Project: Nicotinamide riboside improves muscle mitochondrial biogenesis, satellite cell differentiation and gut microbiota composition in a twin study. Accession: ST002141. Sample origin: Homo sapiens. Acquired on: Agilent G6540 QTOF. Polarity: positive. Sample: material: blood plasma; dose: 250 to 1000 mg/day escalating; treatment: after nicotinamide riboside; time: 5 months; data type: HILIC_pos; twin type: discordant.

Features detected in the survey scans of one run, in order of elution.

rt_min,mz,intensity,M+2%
0.27,198.184,4.1e2,-
0.27,528.428,3.9e2,-
0.28,337.327,6.1e2,-
0.28,155.118,5.9e2,-
0.28,325.203,5.5e2,-
0.28,255.206,4.9e2,-
0.28,196.127,4.3e2,-
0.29,440.379,8.2e2,-
0.29,156.137,5.4e2,-
0.29,396.329,4.8e2,-
0.29,344.229,4.6e2,-
0.29,115.086,4.4e2,-
0.29,208.170,4.2e2,-
0.29,111.054,3.9e2,-
0.31,272.232,5.8e2,-
0.31,309.295,5.5e2,-
0.31,133.077,5.4e2,-
0.31,235.133,5.2e2,-
0.32,62.929,5.1e2,-
0.33,347.314,6.2e2,-
0.33,167.153,5.1e2,-
0.33,252.208,4.5e2,-
0.34,209.161,5.6e2,-
0.35,226.121,4.2e2,-
0.35,294.205,3.9e2,-
0.36,406.203,5.0e2,-
0.36,466.375,4.7e2,-
0.36,125.071,4.0e2,-
0.37,227.174,1.9e3,-
0.37,214.180,7.1e2,-
0.37,454.376,5.9e2,-
0.37,346.130,5.4e2,-
0.37,172.133,5.2e2,-
0.37,343.296,5.2e2,-
0.37,352.321,4.7e2,-
0.38,156.115,4.6e2,-
0.39,131.162,7.2e2,-
0.40,172.097,4.8e2,-
0.40,138.102,4.0e2,-
0.40,200.164,3.8e2,-
0.45,632.338,2.1e3,-
0.45,597.304,2.1e3,-
0.45,660.370,1.9e3,-
0.45,266.216,1.8e3,-
0.45,696.351,1.6e3,-
0.45,529.427,1.4e3,-
0.45,462.317,8.6e2,-
0.46,600.318,2.0e3,-
0.46,618.334,2.0e3,-
0.46,334.311,2.0e3,-
0.46,589.449,2.0e3,-
0.46,453.395,1.9e3,-
0.46,497.423,1.7e3,-
0.46,443.351,1.6e3,-
0.46,301.217,1.4e3,-
0.46,612.323,1.4e3,-
0.47,363.311,1.8e3,-
0.47,465.358,1.8e3,-
0.47,535.400,1.5e3,-
0.48,225.186,1.7e3,-
0.48,293.211,1.6e3,-
0.48,628.497,1.1e3,-
0.48,337.142,1.0e3,-
0.49,311.222,2.0e3,-
0.49,644.494,1.8e3,-
0.49,680.341,1.7e3,-
0.49,688.518,1.2e3,-
0.50,578.282,2.0e3,-
0.50,303.233,1.4e3,-
0.50,313.175,1.2e3,-
0.50,590.312,1.0e3,-
0.50,288.252,1.0e3,-
0.51,708.346,1.9e3,-
0.51,567.263,1.9e3,-
0.51,882.434,1.8e3,-
0.51,810.412,1.7e3,-
0.51,636.322,1.7e3,-
0.51,754.387,1.7e3,-
0.51,938.460,9.6e2,-
0.51,808.399,9.2e2,-
0.51,137.114,6.6e2,-
0.52,666.338,2.1e3,-
0.52,397.311,2.1e3,-
0.52,754.381,1.9e3,-
0.52,940.473,1.9e3,-
0.52,638.335,1.8e3,-
0.52,123.099,1.8e3,-
0.52,768.398,1.7e3,-
0.52,838.408,1.5e3,-
0.52,1012.496,1.5e3,-
0.52,710.359,1.4e3,-
0.52,181.133,1.2e3,-
0.52,391.284,1.1e3,-
0.52,1068.522,6.5e2,-
0.53,342.246,2.1e3,-
0.53,561.290,1.9e3,-
0.53,144.102,1.7e3,-
0.53,1070.535,1.6e3,-
0.53,840.422,1.5e3,-
0.53,968.472,1.5e3,106
